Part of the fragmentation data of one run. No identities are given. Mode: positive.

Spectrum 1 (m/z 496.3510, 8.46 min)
	89.062	108
	98.984	999
	111.121	111
	114.134	105
	139.068	118
	140.004	108
	158.094	95
	171.019	111
	180.922	92
	267.183	131
	296.267	92
	297.075	95
	312.752	92
	333.196	111
	433.376	111
	436.237	108
	437.370	98
	447.285	85
	493.352	301
	494.354	246
	494.569	262
	494.769	92

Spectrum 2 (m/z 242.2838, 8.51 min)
	85.102	112
	242.284	999

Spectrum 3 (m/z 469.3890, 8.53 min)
	95.087	29
	133.102	32
	161.117	36
	161.136	44
	198.969	30
	208.120	50
	353.164	39
	370.823	33
	412.341	35
	421.313	30
	427.029	33
	430.372	26
	448.236	36
	466.520	24
	467.257	39
	467.336	381
	467.536	26
	469.385	999

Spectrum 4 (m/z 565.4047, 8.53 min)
	117.093	682
	130.084	299
	131.100	299
	144.103	467
	157.122	383
	160.110	383
	175.098	317
	194.161	327
	219.210	280
	225.168	336
	275.109	420
	282.284	999
	296.295	280
	308.315	308
	311.293	588
	311.328	308
	312.301	597
	353.738	280
	483.968	299
	562.501	532
	563.341	439
	563.378	737

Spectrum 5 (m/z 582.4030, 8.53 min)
	79.056	76
	81.068	91
	109.100	85
	133.102	71
	136.117	80
	137.132	111
	149.131	71
	154.135	69
	170.968	76
	173.159	182
	287.204	78
	289.250	87
	294.691	76
	311.290	205
	345.365	113
	466.393	67
	558.023	171
	566.481	71
	579.429	89
	579.490	76
	580.456	131
	582.402	999

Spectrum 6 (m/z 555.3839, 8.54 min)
	86.060	106
	115.071	66
	117.056	68
	119.081	46
	133.081	75
	137.104	54
	146.092	44
	147.114	44
	188.131	61
	189.126	50
	207.171	50
	243.189	43
	279.239	72
	283.270	61
	373.086	46
	392.247	44
	534.476	65
	535.465	54
	541.495	69
	552.451	79
	553.355	46
	555.387	999

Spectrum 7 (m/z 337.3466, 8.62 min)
	83.085	371
	85.099	377
	97.100	144
	109.100	114
	111.116	174
	113.133	203
	114.089	144
	139.075	144
	171.123	102
	173.094	108
	201.784	114
	212.205	174
	215.871	114
	255.183	174
	268.292	138
	270.299	144
	319.345	114
	321.313	126
	335.255	257
	337.350	999

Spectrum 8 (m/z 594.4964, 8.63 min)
	89.056	55
	111.085	69
	117.090	223
	169.120	57
	179.180	61
	189.165	52
	305.247	66
	309.328	77
	310.313	173
	311.318	121
	327.302	53
	339.323	999
	340.298	53
	340.331	484
	341.336	75
	379.762	59
	575.449	53
	577.461	169
	591.362	75
	591.431	73
	592.440	68
	594.493	142

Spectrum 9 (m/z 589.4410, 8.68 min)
	81.027	104
	87.039	117
	97.059	104
	99.081	107
	115.108	344
	116.113	126
	117.090	999
	140.012	104
	154.110	117
	164.952	114
	173.155	337
	174.145	114
	174.164	107
	175.134	594
	195.140	107
	233.170	513
	310.303	302
	349.260	130
	407.296	178
	558.028	246
	586.053	487
	587.410	253

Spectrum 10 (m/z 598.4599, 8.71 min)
	87.045	242
	101.099	154
	115.111	231
	116.077	147
	117.088	397
	119.092	154
	173.152	999
	175.132	543
	179.093	169
	180.129	165
	185.135	364
	214.156	620
	231.191	261
	232.192	195
	272.199	143
	281.246	162
	299.275	176
	301.219	198
	328.033	158
	558.030	209
	596.596	147
	598.457	279

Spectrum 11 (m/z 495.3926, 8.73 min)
	98.984	999
	99.113	24
	100.986	51
	116.995	87
	142.131	30
	156.985	28
	166.043	24
	167.178	32
	177.158	24
	228.977	30
	267.172	199
	268.170	31
	275.264	25
	284.818	24
	375.375	24
	435.361	126
	436.373	77
	437.215	28
	437.362	32
	457.345	79
	458.344	36
	493.533	28

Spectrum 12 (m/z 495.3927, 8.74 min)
	87.046	39
	98.983	999
	116.994	47
	156.990	23
	267.169	207
	268.173	61
	433.354	20
	435.359	132
	436.362	78
	457.341	64
	458.346	24

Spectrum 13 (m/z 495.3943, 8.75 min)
	89.061	23
	98.984	999
	100.987	27
	109.099	41
	116.994	87
	156.994	33
	161.130	20
	256.120	25
	267.172	307
	270.299	26
	283.172	24
	283.260	21
	329.232	29
	435.362	232
	436.366	72
	437.345	23
	457.332	37
	493.220	22

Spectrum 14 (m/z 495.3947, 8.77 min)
	85.100	43
	98.983	999
	116.992	33
	267.173	157
	268.186	28
	435.360	209
	436.362	55
	457.343	52

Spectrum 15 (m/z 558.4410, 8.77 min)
	87.046	102
	117.090	128
	123.092	46
	124.087	999
	125.074	63
	137.128	54
	149.131	50
	175.128	57
	215.169	50
	234.178	57
	289.159	63
	293.245	57
	308.247	63
	319.207	67
	357.281	57
	373.072	52
	400.303	48
	441.365	57
	540.466	56
	547.343	65
	555.433	145
	556.426	87

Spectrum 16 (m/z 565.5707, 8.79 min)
	117.090	207
	132.096	143
	165.090	71
	175.132	129
	226.263	92
	282.281	640
	283.286	168
	284.284	104
	292.221	67
	299.309	230
	310.309	670
	311.314	221
	327.338	207
	459.278	74
	468.398	76
	525.020	83
	547.497	85
	562.337	186
	563.382	71
	563.418	87
	563.525	81
	565.569	999

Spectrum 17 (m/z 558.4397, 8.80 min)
	82.076	69
	101.055	73
	105.029	67
	116.949	59
	119.083	63
	124.085	999
	125.088	96
	133.085	57
	135.090	63
	147.078	61
	175.130	98
	186.127	65
	241.194	65
	279.174	61
	280.244	69
	307.259	61
	375.382	82
	381.312	57
	385.067	77
	469.312	57
	538.242	63
	556.422	59

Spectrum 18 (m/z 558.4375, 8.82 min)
	81.035	82
	115.070	66
	117.092	119
	124.088	999
	125.089	102
	175.130	153
	181.937	58
	183.115	52
	199.142	64
	203.124	58
	221.152	131
	233.174	70
	279.153	86
	282.191	62
	371.235	74
	373.085	64
	390.347	58
	451.379	60
	525.334	72
	540.270	90
	556.432	64
	556.521	66

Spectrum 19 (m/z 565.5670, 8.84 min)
	132.102	40
	134.082	32
	146.108	27
	186.120	29
	198.107	27
	233.174	48
	281.295	135
	282.279	718
	283.282	229
	284.285	43
	299.304	119
	300.321	49
	308.289	32
	309.330	154
	310.311	740
	311.315	334
	327.338	282
	328.338	53
	562.326	35
	562.383	29
	563.378	40
	565.570	999

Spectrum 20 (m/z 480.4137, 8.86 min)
	98.983	999
	100.986	98
	116.995	138
	153.094	29
	247.114	27
	253.042	122
	267.169	115
	268.186	41
	271.187	43
	286.179	29
	309.115	26
	310.115	30
	322.280	29
	362.051	36
	423.286	33
	435.366	64
	436.360	48
	437.323	38
	437.370	48
	461.360	26
	465.405	36
	478.285	33

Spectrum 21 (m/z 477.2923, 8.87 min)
	98.983	999
	116.994	60
	267.173	163
	268.173	22
	435.357	156
	436.360	45

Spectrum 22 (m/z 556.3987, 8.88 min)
	81.030	89
	87.042	188
	105.068	71
	115.076	118
	117.091	382
	118.099	60
	123.089	151
	124.086	999
	157.112	74
	175.131	146
	177.142	68
	186.123	73
	215.167	86
	233.170	194
	238.909	57
	244.161	181
	255.236	63
	305.250	57
	349.260	92
	373.388	100
	449.356	60
	554.425	105

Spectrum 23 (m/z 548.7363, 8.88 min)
	87.045	185
	101.095	199
	108.085	120
	110.106	100
	114.089	96
	115.075	113
	117.089	999
	118.093	292
	133.086	86
	146.115	148
	175.132	690
	186.085	93
	204.156	117
	233.174	347
	267.171	93
	281.299	141
	291.214	168
	313.287	89
	396.135	113
	407.310	89
	513.979	124
	546.400	165

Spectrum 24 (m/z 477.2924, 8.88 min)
	98.983	999
	116.995	73
	253.042	26
	267.172	157
	435.358	207
	436.360	95

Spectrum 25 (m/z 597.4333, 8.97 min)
	76.077	129
	87.043	155
	108.087	103
	134.090	110
	147.113	106
	176.143	145
	195.003	110
	199.906	110
	239.824	122
	263.269	113
	275.107	139
	279.182	122
	311.323	151
	315.192	158
	353.337	110
	435.287	116
	535.287	113
	558.028	126
	593.442	100
	594.443	180
	595.595	132
	597.432	999

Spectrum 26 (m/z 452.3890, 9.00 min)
	89.058	76
	98.984	999
	137.127	82
	155.008	51
	187.043	231
	267.174	73
	268.170	89
	433.362	107
	450.197	92

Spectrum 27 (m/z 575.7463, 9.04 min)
	81.030	163
	115.073	223
	117.090	999
	137.110	113
	175.124	170
	185.166	123
	186.124	383
	207.132	243
	215.139	216
	233.172	416
	263.235	130
	268.238	113
	271.201	113
	273.188	113
	279.236	173
	320.165	133
	325.303	113
	469.319	107
	489.452	123
	561.481	113
	562.498	113
	573.357	213

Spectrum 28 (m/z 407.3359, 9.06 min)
	98.983	999
	100.985	83
	116.992	341
	123.113	89
	167.140	92
	173.093	61
	179.093	74
	224.121	65
	267.169	52
	318.161	71
	357.352	58
	361.105	58
	389.158	68
	405.177	188
	405.384	74

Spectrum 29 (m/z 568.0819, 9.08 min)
	87.044	38
	99.079	28
	117.090	62
	175.132	49
	176.140	31
	233.175	43
	281.295	252
	282.280	867
	283.283	245
	284.285	34
	299.306	239
	300.313	59
	309.326	206
	310.311	985
	311.317	257
	312.318	38
	327.337	172
	328.336	59
	565.343	23
	565.494	41
	565.567	999
	566.570	610

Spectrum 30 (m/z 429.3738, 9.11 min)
	114.837	52
	119.082	52
	139.097	62
	144.108	66
	165.060	48
	165.095	220
	166.094	185
	167.074	168
	189.100	56
	190.856	81
	190.906	79
	191.097	77
	205.119	100
	317.243	54
	331.262	100
	336.327	73
	359.030	56
	414.304	66
	427.303	485
	427.340	193
	427.383	73
	429.375	999

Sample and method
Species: Homo sapiens
Instrument: maXis impact HD
Sample: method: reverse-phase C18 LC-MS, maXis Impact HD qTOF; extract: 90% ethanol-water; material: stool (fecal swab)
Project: American Gut Phase 1 - Metabolomics
